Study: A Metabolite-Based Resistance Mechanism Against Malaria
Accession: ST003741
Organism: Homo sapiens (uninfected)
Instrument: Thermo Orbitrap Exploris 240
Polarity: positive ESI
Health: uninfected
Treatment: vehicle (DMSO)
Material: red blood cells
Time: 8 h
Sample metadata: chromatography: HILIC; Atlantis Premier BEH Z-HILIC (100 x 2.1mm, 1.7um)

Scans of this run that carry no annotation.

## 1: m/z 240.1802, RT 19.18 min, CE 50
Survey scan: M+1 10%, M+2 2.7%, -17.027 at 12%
60.6642 777, 68.5073 776, 85.8298 953
121.4235 870, 130.9912 953, 131.1979 999

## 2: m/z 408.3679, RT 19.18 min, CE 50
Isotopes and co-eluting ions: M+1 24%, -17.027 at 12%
57.1097 936, 83.2890 937, 88.2512 859
166.2425 901, 228.0545 999, 345.7272 909

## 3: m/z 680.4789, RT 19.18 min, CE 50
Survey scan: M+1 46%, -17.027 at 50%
97.2047 999, 104.3544 893, 112.0758 965
124.5923 841, 143.4261 933, 151.6920 904
154.5487 863, 248.4954 959, 267.6409 954
440.5526 867

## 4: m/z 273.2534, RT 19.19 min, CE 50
60.0900 269, 167.0727 610, 180.0804 999
208.8482 282

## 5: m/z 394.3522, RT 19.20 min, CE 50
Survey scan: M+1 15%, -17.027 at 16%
79.0606 697, 89.0600 999, 95.0233 692

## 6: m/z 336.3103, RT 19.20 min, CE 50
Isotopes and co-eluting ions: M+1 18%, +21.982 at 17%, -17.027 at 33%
53.2021 782, 55.8334 831, 58.3395 840
77.2363 961, 110.3780 880, 182.9444 999
332.6664 920

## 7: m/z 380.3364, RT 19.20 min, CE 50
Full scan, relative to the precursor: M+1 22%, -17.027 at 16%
69.9410 815, 104.9348 999, 256.6107 831

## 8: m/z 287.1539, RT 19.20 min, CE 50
84.0821 200, 97.0048 585, 98.0243 202
111.0208 403, 177.0670 999, 180.0801 905

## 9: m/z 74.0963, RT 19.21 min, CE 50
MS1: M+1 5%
46.0651 94, 74.0964 999

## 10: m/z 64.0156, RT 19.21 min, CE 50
41.8772 833, 43.1206 798, 43.9083 821
44.2344 760, 45.4970 871, 45.8400 844
45.8487 999, 48.3717 909, 52.7382 936
55.1218 928, 55.5123 746, 55.6751 799
57.8761 963, 58.0463 643, 58.6957 710
59.8530 765, 61.1119 717, 61.8794 717

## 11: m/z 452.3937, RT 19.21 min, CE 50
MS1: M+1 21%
89.0601 999, 153.0224 753, 262.7676 870
415.9803 860

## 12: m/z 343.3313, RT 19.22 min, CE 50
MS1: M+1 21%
63.2279 840, 79.3906 956, 137.0497 920
151.7797 861, 207.2681 999

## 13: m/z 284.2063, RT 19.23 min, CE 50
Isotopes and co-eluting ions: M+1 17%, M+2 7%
51.9085 889, 77.9289 999, 100.8883 905
108.8538 959

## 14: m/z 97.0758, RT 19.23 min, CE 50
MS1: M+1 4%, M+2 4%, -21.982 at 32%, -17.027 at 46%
56.8045 109, 97.0759 999

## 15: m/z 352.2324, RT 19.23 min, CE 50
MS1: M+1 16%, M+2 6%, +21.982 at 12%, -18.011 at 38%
56.7181 893, 73.9563 999, 161.7381 931

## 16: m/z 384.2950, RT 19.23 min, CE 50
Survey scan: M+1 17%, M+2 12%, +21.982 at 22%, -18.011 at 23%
79.1065 878, 87.0443 999, 327.3563 863
360.0452 816

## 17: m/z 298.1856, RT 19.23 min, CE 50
71.5934 928, 81.3574 858, 93.9810 851
95.4460 848, 104.5745 926, 179.0447 999

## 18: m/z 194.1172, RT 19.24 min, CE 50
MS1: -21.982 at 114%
58.0651 314, 107.0493 416, 135.0435 999
194.1176 737

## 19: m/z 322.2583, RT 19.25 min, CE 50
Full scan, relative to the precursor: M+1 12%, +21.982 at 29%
70.2516 918, 77.1395 999, 94.8219 949
132.4432 917, 218.9850 956

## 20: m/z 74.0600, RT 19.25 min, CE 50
46.0651 999, 74.0600 48

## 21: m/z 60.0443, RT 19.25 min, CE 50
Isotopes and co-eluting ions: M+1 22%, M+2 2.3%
43.0178 319, 60.0443 999

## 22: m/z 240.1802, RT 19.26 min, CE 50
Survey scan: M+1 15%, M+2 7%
55.8448 826, 61.4636 946, 72.9844 873
90.4756 825, 196.4673 999

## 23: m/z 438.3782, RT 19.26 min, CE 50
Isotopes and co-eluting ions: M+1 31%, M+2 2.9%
50.3093 873, 51.4315 833, 55.7904 999
163.7979 893, 359.0548 866, 362.4867 931

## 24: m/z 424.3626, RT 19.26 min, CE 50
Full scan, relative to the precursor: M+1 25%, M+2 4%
70.6949 779, 82.7672 868, 93.3045 899
98.3734 899, 136.8266 956, 312.7322 999

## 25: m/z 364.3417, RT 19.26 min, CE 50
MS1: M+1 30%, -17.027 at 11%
54.6740 857, 60.0658 763, 84.2613 645
335.8651 999

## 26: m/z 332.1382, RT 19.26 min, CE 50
58.0651 399, 91.0542 999, 240.2685 235

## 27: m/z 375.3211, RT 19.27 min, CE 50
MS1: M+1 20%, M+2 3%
57.9599 822, 118.6832 823, 160.4627 848
176.3518 999, 232.4945 905

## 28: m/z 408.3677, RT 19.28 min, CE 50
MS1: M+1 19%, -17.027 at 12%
100.7548 786, 108.7395 689, 109.8942 820
141.4181 999, 188.7153 749, 195.6352 782
198.2385 782, 301.7055 720

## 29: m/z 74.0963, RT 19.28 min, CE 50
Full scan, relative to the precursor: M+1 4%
46.0651 107, 74.0964 999

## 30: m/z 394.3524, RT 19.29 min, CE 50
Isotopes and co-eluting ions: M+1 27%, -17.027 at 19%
58.3994 768, 77.0340 844, 89.0594 999

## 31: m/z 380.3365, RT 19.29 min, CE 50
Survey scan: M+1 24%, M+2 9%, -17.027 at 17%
50.2027 845, 51.7503 730, 53.2094 847
70.3629 734, 72.8825 721, 76.4610 803
89.0594 999, 95.1412 846

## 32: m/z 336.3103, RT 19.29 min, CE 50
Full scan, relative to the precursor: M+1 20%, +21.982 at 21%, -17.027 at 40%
55.4552 817, 57.0137 859, 57.4323 759
96.7781 789, 129.8781 999, 163.5117 954

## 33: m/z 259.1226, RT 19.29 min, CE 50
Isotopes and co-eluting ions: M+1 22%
67.5437 373, 67.6389 346, 90.5618 382
113.9141 360, 137.3834 341, 167.0736 999
259.1226 778

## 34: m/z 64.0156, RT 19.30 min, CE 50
46.6380 920, 60.9905 999

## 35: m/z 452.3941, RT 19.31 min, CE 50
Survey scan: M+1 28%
89.0601 999, 97.5980 582, 99.7999 607
318.4700 592

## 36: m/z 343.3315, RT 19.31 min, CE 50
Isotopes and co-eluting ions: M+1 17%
56.2564 860, 83.6675 999, 85.1802 925

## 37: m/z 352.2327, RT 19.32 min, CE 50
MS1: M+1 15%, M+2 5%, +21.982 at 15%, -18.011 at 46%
62.9608 899, 83.7153 999, 101.8354 954

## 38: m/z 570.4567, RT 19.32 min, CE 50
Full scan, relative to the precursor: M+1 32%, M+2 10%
67.1834 818, 77.8249 730, 81.7980 845
89.0599 709, 94.5827 999, 119.0642 782
139.5781 879, 148.8688 827, 312.5855 756

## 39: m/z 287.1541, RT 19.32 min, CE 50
51.0567 149, 88.0568 212, 97.0049 396
99.0813 158, 135.0211 167, 177.0676 999
180.0811 671

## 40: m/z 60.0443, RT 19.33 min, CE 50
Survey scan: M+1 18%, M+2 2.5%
43.0178 285, 60.0443 999

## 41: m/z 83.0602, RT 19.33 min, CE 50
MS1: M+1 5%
42.0338 999, 83.0602 144

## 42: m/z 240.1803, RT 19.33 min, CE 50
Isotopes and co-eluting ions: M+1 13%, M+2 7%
95.2538 888, 152.5410 872, 185.0314 819
211.5122 999, 234.8411 918

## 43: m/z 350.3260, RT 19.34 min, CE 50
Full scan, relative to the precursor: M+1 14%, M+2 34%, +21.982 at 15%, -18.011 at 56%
50.3517 873, 82.3701 861, 200.3222 987
223.2140 999, 274.1946 978

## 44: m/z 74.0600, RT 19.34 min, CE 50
46.0651 999, 74.0604 55

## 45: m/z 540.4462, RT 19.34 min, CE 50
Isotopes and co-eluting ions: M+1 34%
89.0599 999, 123.2543 677

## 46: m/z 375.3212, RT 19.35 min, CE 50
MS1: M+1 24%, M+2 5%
50.4625 833, 75.4356 877, 76.9633 999
88.1767 852, 130.2536 959, 248.1061 981

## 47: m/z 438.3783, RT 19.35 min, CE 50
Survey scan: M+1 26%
75.0578 479, 89.0598 999, 330.7237 580
348.3491 637

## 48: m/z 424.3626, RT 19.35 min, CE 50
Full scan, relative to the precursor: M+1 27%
50.3765 442, 58.9908 510, 89.0598 999
100.7354 469, 187.1712 541

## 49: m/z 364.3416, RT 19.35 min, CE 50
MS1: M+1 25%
55.7348 984, 57.8520 853, 59.4567 974
76.2561 922, 87.4222 999, 133.6527 937
200.6341 964, 226.4431 954

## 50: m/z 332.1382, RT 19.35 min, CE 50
58.0650 403, 91.0541 999, 240.2685 239

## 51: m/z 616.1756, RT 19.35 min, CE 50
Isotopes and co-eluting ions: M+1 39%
72.0290 187, 75.9526 232, 97.0623 208
300.1698 215, 302.2239 207, 422.7660 218
497.1415 412, 498.1440 999, 557.1655 903
616.1808 933

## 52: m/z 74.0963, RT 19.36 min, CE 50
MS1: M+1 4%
46.0651 106, 74.0964 999

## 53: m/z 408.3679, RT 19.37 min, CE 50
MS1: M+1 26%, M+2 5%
62.2157 998, 71.4167 896, 76.4892 906
138.9659 931, 212.2667 951, 213.4635 964
316.8396 999

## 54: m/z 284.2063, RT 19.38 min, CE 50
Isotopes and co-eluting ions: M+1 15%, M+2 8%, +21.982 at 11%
159.3707 950, 198.0658 999

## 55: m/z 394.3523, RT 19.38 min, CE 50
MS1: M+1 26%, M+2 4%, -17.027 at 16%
86.9984 812, 89.0599 837, 103.9496 916
312.0480 858, 394.3509 999

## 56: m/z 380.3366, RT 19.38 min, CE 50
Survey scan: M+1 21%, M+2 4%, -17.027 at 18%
61.9508 909, 62.8758 860, 79.4231 966
345.7581 917, 364.8979 999

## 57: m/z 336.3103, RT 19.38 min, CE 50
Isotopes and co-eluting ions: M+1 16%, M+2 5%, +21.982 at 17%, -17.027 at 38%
54.9907 673, 58.1626 906, 70.7948 746
118.3195 999, 137.8053 787, 159.7160 876
160.6949 736

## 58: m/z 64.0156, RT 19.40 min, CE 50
54.7444 999, 59.2550 805, 59.9057 889

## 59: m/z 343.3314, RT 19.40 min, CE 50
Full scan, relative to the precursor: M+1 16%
77.7460 752, 106.1274 858, 212.6382 855
215.4332 999, 229.3513 782

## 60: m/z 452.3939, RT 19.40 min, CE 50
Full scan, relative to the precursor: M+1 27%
58.0819 636, 61.8949 775, 89.0597 999
94.1281 607

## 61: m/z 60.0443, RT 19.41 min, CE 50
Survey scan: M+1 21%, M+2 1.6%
43.0178 303, 60.0443 999

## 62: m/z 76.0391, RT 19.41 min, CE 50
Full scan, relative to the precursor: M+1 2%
68.9176 311, 76.0394 999

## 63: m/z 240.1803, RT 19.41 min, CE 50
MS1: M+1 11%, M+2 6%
61.4697 999, 79.6241 976, 94.5285 987
